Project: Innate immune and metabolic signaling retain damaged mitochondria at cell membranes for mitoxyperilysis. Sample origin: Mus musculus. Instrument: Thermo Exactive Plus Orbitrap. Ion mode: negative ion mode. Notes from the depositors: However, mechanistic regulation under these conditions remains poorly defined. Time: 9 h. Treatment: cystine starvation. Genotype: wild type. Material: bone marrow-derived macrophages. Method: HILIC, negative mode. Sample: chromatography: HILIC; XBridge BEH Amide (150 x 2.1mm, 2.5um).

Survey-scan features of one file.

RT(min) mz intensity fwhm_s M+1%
5.47 203.0326 4.5e4 15 -
5.51 325.1842 6.3e5 15 15
5.51 155.0018 4.7e5 25 -
5.51 151.0401 4.6e5 12 6
5.51 339.1998 3.2e5 17 22
5.51 134.0472 2.5e5 25 -
5.51 233.1546 1.9e5 25 -
5.51 71.0134 1.6e5 25 -
5.51 337.2359 1.5e5 22 20
5.51 233.0275 1.5e5 22 14
5.51 223.0198 9.2e4 15 -
5.51 365.2673 8.2e4 20 -
5.51 233.0428 8.2e4 10 -
5.51 233.1028 7.9e4 12 -
5.51 147.9465 7.2e4 17 -
5.51 305.0228 6.9e4 15 -
5.51 107.0502 5.9e4 15 -
5.51 379.2521 5.4e4 17 -
5.51 307.0773 5.3e4 17 -
5.51 305.2483 5.1e4 22 -
5.55 311.1685 5.0e5 15 16
5.55 215.0513 3.1e5 25 -
5.55 139.9751 1.0e5 27 -
5.55 119.9760 1.0e5 20 -
5.55 259.1109 7.0e4 15 -
5.59 125.9002 2.7e5 27 -
5.59 300.0392 1.8e5 15 -
5.59 124.9880 1.7e5 30 -
5.59 297.1526 1.3e5 17 17
5.59 127.8973 8.5e4 32 -
5.63 125.8993 1.4e5 36 -
5.63 112.9856 1.3e5 15 -
5.63 143.9914 9.3e4 25 -
5.63 251.0956 5.7e4 10 -
5.67 123.9021 5.9e5 32 -
5.71 197.0430 1.6e5 15 8
5.71 119.9469 7.5e4 17 -
5.76 71.0498 9.6e4 17 -
5.76 178.8153 5.1e4 42 -
5.76 172.9986 4.7e4 17 -
5.76 176.8172 4.4e4 20 -
5.84 158.8450 1.6e5 12 -
5.84 180.8420 7.9e4 17 -
5.84 222.7646 6.0e4 17 -
5.88 169.8496 4.1e5 20 1
5.88 160.8430 3.5e5 12 -
5.88 167.8515 2.9e5 20 -
5.88 315.9738 2.7e5 12 6
5.88 162.8409 1.3e5 12 -
5.88 313.9758 1.2e5 12 10
5.88 182.8248 8.9e4 15 -
5.88 178.8440 6.9e4 17 -
5.88 167.0383 6.2e4 65 -
5.88 224.7626 4.4e4 22 -
5.88 184.8228 4.3e4 15 -
5.88 180.8269 4.3e4 15 -
5.92 163.8964 2.1e5 20 -
5.92 165.8943 2.0e5 22 -
6.00 133.9917 1.3e5 57 -
6.13 62.9848 1.2e5 15 -
6.13 180.0334 5.9e4 10 -
6.21 146.9660 1.0e6 32 -
6.21 161.9136 1.2e5 32 -
6.25 180.0335 8.1e4 12 6
6.25 200.0175 6.8e4 60 -
6.25 231.9432 5.0e4 22 -
6.25 61.9925 4.1e4 15 -
6.29 132.8678 5.1e4 40 -
6.38 277.1441 4.9e4 13 17
6.42 197.0430 4.7e4 38 -
6.42 137.9404 4.2e4 60 -
6.46 89.0242 5.7e4 50 -
6.50 233.1544 4.6e4 58 -
6.55 87.0085 1.2e5 53 -
6.55 85.0292 6.4e4 53 -
6.59 156.9964 5.5e4 20 -
6.63 144.0454 5.8e4 45 12
6.67 141.0169 2.3e5 43 3
6.80 141.9237 1.1e5 171 -
6.80 136.9913 7.9e4 102 -
6.84 157.1233 1.2e5 38 7
6.84 171.1390 7.0e4 40 9
6.88 152.9863 2.3e5 20 3
6.97 192.9892 9.0e4 10 -
7.01 283.2640 8.3e5 17 16
7.01 185.1182 5.5e4 10 -
7.05 197.0487 1.3e5 25 6
7.13 163.8964 2.0e5 25 -
7.13 80.9243 7.1e4 12 -
7.13 78.9263 6.7e4 10 -
7.13 220.7664 5.0e4 20 -
7.13 128.9329 4.5e4 12 -
7.13 78.8999 4.2e4 12 -
7.13 284.7326 4.2e4 12 -
7.13 80.8970 4.2e4 15 -
7.17 182.8248 8.3e5 10 -
7.17 169.8495 7.1e5 22 -
7.17 167.8515 4.6e5 20 -
7.17 160.8429 3.9e5 10 -
7.17 180.8269 3.4e5 12 -
7.17 184.8228 3.0e5 12 -
7.17 178.8440 2.8e5 12 -
7.17 180.8420 2.7e5 12 -
7.17 165.8943 2.2e5 25 -
7.17 158.8449 1.7e5 10 -
7.17 162.8408 1.6e5 10 -
7.17 222.7645 1.0e5 20 -
7.17 177.8694 9.2e4 10 -
7.17 224.7624 7.8e4 20 -
7.17 126.9358 7.6e4 12 -
7.17 82.9457 7.4e4 10 -
7.17 248.7675 7.1e4 15 -
7.17 315.9738 5.2e4 12 -
7.17 250.7654 4.4e4 17 -
7.17 84.9428 4.2e4 10 -
7.17 179.8673 4.2e4 10 -
7.21 171.8476 1.6e5 22 -
7.21 170.9967 4.8e4 20 -
7.21 78.9109 4.4e4 22 -
7.21 80.9084 4.3e4 17 -
7.33 255.2327 1.1e6 40 15
7.33 140.9863 2.6e5 32 -
7.33 229.0384 1.9e5 20 7
7.33 233.0275 1.1e5 40 -
7.33 199.1702 9.5e4 17 13
7.33 281.0590 9.0e4 20 29
7.33 227.2014 8.4e4 22 14
7.33 213.1858 4.5e4 22 -
7.33 241.2170 4.2e4 42 -
7.37 115.0400 2.8e5 32 3
7.37 87.0085 1.6e5 35 -
7.37 85.0292 7.5e4 35 -
7.37 303.2326 5.3e4 37 20
7.37 149.0607 5.1e4 27 -
7.42 158.9390 8.6e4 124 -
7.42 129.0557 8.5e4 35 8
7.46 166.0179 8.8e5 17 3
7.46 185.1545 7.5e4 25 13
7.46 137.0244 5.0e4 35 -
7.50 171.1390 2.5e5 25 8
7.50 215.0513 2.0e5 40 -
7.50 141.0169 1.4e5 32 -
7.50 169.0869 8.5e4 25 12
7.50 129.0193 7.3e4 37 -
7.54 89.0242 6.5e4 37 -
7.58 157.1234 3.8e5 27 7
7.58 185.0124 1.2e5 32 -
7.62 241.9961 6.5e5 22 16
7.62 146.9660 3.5e5 35 -
7.62 242.9943 2.5e5 20 17
7.62 79.9569 4.4e4 52 -
7.67 119.9469 6.8e4 32 -
7.67 127.8972 6.4e4 32 -
7.71 165.0226 1.6e5 30 4
7.71 132.8678 4.7e4 22 -
7.75 114.9363 6.7e5 154 -
7.75 121.0295 3.6e5 37 -
7.75 116.9344 3.4e5 152 -
7.75 123.9020 3.3e5 32 -
7.75 143.1077 1.3e5 35 6
7.75 144.0454 6.8e4 37 -
7.79 288.9914 5.1e5 10 -
7.79 194.0127 1.0e5 25 -
7.83 163.8964 1.9e5 12 -
7.87 165.8943 1.6e5 15 -
7.87 80.9236 5.7e4 12 -
7.87 78.9254 5.5e4 12 -
7.91 182.8248 1.0e6 10 -
7.91 169.8495 7.8e5 12 -
7.91 160.8429 6.8e5 10 -
7.91 167.8515 5.4e5 12 -
7.91 184.8227 4.5e5 10 -
7.91 180.8269 4.2e5 10 -
7.91 126.9358 3.4e5 10 -
7.91 178.8440 3.2e5 10 -
7.91 180.8420 3.2e5 10 -
7.91 158.8448 3.1e5 10 -
7.91 167.0018 3.0e5 12 -
7.91 162.8408 2.9e5 10 -
7.91 82.9457 2.5e5 10 -
7.91 171.8475 2.1e5 10 -
7.91 222.7645 1.7e5 10 -
7.91 128.9329 1.7e5 10 -
7.91 84.9428 1.6e5 10 -
7.91 177.8694 1.4e5 10 -
7.91 224.7624 1.3e5 10 -
7.91 248.7675 7.4e4 10 -
7.91 346.9796 7.2e4 10 -
7.91 220.7666 5.8e4 10 -
7.91 250.7654 5.6e4 10 -
7.91 344.9815 4.8e4 12 -
7.91 303.6807 4.4e4 10 -
7.91 224.8835 4.1e4 7 -
7.95 170.9968 3.8e5 22 -
7.95 151.0433 1.3e5 10 -
7.95 197.0486 7.2e4 15 -
8.00 94.9949 2.8e5 7 -
8.00 181.0175 1.1e5 12 -
8.00 139.0069 9.2e4 10 -
8.00 819.5210 5.3e4 17 -
